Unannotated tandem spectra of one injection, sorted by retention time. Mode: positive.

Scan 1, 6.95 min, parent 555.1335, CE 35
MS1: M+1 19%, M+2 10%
strong (>30%): 357.950 392.919
medium (5-30%): 311.215 536.730 457.123 379.046 475.019 537.920 196.148 458.129

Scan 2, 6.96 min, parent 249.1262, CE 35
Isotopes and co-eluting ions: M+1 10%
strong (>30%): 118.154
weak (<5%): 173.011 115.131

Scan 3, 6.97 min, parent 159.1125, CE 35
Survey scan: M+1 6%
strong (>30%): 141.061
medium (5-30%): 127.166 142.115
weak (<5%): 131.011 117.145 103.077 115.137 116.157 123.100

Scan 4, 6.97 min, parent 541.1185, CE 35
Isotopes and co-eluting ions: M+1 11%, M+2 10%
strong (>30%): 460.730 339.272 343.815 379.271
medium (5-30%): 414.114 424.138 293.146 426.335 411.933 423.013

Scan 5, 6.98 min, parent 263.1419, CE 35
strong (>30%): 146.072
medium (5-30%): 132.157 245.032 228.079 246.069
weak (<5%): 227.138 217.200 134.123 129.047

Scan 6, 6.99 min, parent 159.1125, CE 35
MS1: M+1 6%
strong (>30%): 141.071
medium (5-30%): 97.134 127.094 131.169
weak (<5%): 113.094 142.146 138.153 72.071 114.128 98.986

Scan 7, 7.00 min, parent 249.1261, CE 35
strong (>30%): 118.125
medium (5-30%): 173.115
weak (<5%): 115.053 231.098 117.102

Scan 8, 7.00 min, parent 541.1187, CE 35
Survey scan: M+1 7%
strong (>30%): 460.809 344.012
medium (5-30%): 412.039 339.266 379.015 451.443 520.601 476.085 523.862 424.031

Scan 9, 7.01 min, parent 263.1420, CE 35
strong (>30%): 146.120
medium (5-30%): 245.015 132.046 227.987 245.959 227.226
weak (<5%): 129.128 217.092 130.102 147.153

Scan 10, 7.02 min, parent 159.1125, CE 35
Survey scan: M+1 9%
strong (>30%): 141.072
medium (5-30%): 142.172 131.074
weak (<5%): 127.104 97.064 117.109 116.007 114.052 76.985 132.173

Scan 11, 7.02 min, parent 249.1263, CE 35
strong (>30%): 118.105
medium (5-30%): 173.112 115.057
weak (<5%): 231.097 117.035 101.080 175.131

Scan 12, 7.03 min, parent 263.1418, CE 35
strong (>30%): 118.150 146.074
medium (5-30%): 245.077 132.174 246.023 228.037
weak (<5%): 227.033 129.110 147.143

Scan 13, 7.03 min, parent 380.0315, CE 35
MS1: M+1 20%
strong (>30%): 311.980

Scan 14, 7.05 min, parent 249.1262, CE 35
strong (>30%): 173.030
medium (5-30%): 231.050 117.066 175.045 101.063
weak (<5%): 232.165 230.095 133.080 189.090 203.049

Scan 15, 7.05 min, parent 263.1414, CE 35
strong (>30%): 118.139 146.097
medium (5-30%): 245.051 132.054 228.009 245.990
weak (<5%): 227.126 134.140 217.078 129.080

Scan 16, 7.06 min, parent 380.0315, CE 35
strong (>30%): 311.939

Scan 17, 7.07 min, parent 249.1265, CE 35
strong (>30%): 173.093
medium (5-30%): 114.993 230.991 116.977 174.911
weak (<5%): 101.094 232.037 104.062 203.180 86.010

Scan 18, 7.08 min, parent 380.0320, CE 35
strong (>30%): 311.927

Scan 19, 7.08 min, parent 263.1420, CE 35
strong (>30%): 118.122 146.099
medium (5-30%): 244.997 228.137 246.001 132.121
weak (<5%): 227.186 217.099 134.158

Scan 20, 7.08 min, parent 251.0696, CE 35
strong (>30%): 122.111
medium (5-30%): 234.073 130.067 233.095 188.181
weak (<5%): 118.110 105.118 205.107

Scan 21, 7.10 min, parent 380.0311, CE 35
strong (>30%): 311.914

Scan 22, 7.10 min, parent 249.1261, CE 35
strong (>30%): 118.139 173.034
medium (5-30%): 114.990 231.051 117.071
weak (<5%): 175.084 101.139 231.993

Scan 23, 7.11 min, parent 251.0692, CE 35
strong (>30%): 122.033
medium (5-30%): 234.098 130.063 233.084
weak (<5%): 118.103 188.132 205.111

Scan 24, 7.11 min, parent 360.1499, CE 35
strong (>30%): 324.955 342.885 342.180 324.261
medium (5-30%): 288.929 306.876 198.039 180.005 163.025 276.867

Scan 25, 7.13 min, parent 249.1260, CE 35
strong (>30%): 118.154 173.123
medium (5-30%): 115.145 231.017 117.148
weak (<5%): 175.118 101.074 202.987 232.117 133.064

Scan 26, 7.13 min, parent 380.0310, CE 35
strong (>30%): 312.005

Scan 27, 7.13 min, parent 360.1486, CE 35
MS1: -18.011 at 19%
strong (>30%): 324.957 342.998 342.217
medium (5-30%): 118.091 324.184 289.028 197.981 258.762 180.149
weak (<5%): 276.265

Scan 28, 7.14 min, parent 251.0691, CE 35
strong (>30%): 122.160
medium (5-30%): 234.068 130.172 233.080
weak (<5%): 188.105 205.050 175.199

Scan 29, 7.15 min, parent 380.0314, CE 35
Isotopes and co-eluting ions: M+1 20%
strong (>30%): 311.918

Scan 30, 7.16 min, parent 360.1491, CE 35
strong (>30%): 324.959 342.817
medium (5-30%): 324.282 342.046 306.716 289.034 118.144 198.076 258.227
weak (<5%): 316.129

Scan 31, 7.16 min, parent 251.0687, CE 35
strong (>30%): 122.073
medium (5-30%): 234.036 130.153 233.062
weak (<5%): 188.109 205.150

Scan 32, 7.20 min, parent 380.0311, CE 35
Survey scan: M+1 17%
strong (>30%): 311.886

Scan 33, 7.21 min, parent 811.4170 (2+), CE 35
strong (>30%): 736.675 680.134
medium (5-30%): 737.493 788.154 1165.576 1164.569 722.677 666.069 681.060 793.579

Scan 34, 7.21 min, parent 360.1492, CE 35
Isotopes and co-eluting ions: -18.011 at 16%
strong (>30%): 324.938 342.842 324.331
medium (5-30%): 342.024 289.092 306.840 163.161 276.702 288.279
weak (<5%): 269.885

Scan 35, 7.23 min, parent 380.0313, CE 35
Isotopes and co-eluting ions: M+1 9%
strong (>30%): 311.918

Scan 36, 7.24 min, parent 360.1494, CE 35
strong (>30%): 324.685 342.782
medium (5-30%): 288.834 307.007 127.126
weak (<5%): 162.968 276.941 276.239 198.094 118.106

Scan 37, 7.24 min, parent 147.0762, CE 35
strong (>30%): 130.093
weak (<5%): 101.198

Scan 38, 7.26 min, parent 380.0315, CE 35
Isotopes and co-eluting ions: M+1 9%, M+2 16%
strong (>30%): 311.987

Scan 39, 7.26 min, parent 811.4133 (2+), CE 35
strong (>30%): 736.603 680.090
medium (5-30%): 737.459 788.532 1164.573 666.089 722.649 1165.492 680.999 1065.496

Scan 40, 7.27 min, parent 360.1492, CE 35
strong (>30%): 324.897
medium (5-30%): 306.850 289.018 198.007 324.159 118.028 276.860
weak (<5%): 163.193 145.089 269.978

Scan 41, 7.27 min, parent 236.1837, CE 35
strong (>30%): 218.115 176.034 166.110 180.060
medium (5-30%): 179.023 169.114 126.056 144.157 172.105 159.148

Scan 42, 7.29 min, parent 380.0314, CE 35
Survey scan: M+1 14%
strong (>30%): 311.907

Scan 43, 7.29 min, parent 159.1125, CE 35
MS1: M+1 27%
strong (>30%): 141.065
medium (5-30%): 142.159
weak (<5%): 103.114 131.171 127.146 113.123 102.015 77.061 135.882 115.105

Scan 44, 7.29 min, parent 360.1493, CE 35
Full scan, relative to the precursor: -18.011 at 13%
strong (>30%): 324.816 342.938
medium (5-30%): 342.127 288.950 306.782 323.906 180.157 198.111
weak (<5%): 258.771 144.982

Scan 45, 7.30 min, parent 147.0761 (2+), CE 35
strong (>30%): 130.058
weak (<5%): 101.177

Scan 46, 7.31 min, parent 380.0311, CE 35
strong (>30%): 311.964

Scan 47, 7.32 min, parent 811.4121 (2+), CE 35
strong (>30%): 736.658 680.167
medium (5-30%): 737.463 788.513 666.171 1164.562 680.998 1165.558 722.697 1065.457

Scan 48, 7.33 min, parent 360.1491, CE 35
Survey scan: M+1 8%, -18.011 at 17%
strong (>30%): 324.904 342.948 324.279
medium (5-30%): 306.862 342.195 163.040 289.193 276.693 258.964 180.196

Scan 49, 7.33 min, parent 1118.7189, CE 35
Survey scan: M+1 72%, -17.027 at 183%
strong (>30%): 1100.991

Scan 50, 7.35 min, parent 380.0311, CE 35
strong (>30%): 311.916

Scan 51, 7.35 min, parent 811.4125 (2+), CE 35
strong (>30%): 736.668 680.099
medium (5-30%): 737.501 788.235 1165.586 1164.551 680.874 793.616 666.521 789.048

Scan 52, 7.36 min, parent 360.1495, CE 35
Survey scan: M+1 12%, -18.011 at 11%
strong (>30%): 324.827 342.749
medium (5-30%): 324.073 288.847 306.712 162.862
weak (<5%): 180.097 198.060 276.809 118.073

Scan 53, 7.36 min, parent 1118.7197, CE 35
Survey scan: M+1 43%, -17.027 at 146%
strong (>30%): 1079.822 837.292

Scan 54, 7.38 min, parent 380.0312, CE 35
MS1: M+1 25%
strong (>30%): 312.029

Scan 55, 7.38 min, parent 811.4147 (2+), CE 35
strong (>30%): 736.668 680.163
medium (5-30%): 737.483 788.508 1165.632 722.752 1164.549 680.933 666.380 793.728

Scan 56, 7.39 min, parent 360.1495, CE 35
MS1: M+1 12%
strong (>30%): 324.890 342.917
medium (5-30%): 324.229 342.047 288.890 198.154 307.056 127.098 276.913
weak (<5%): 163.121

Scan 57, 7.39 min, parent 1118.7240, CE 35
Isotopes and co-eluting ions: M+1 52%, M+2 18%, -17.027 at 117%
strong (>30%): 728.466 1101.022

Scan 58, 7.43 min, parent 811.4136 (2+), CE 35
strong (>30%): 736.603 680.440
medium (5-30%): 679.750 788.143 737.433 1164.482 1165.565 666.103 723.074 801.742

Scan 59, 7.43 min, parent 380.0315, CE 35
strong (>30%): 311.887

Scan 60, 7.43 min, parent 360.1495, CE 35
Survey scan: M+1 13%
strong (>30%): 324.926 342.987
medium (5-30%): 324.184 342.293 288.890 306.673 180.176 198.155
weak (<5%): 315.232 245.166

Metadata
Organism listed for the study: Brassica oleracea var. capitata
Acquired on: LTQ-FT (Thermo Fisher Scientific)
This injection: organism: Brassica oleracea var. capitata; tissue: leaf; cultivar: Satsuki Jouou
Dataset: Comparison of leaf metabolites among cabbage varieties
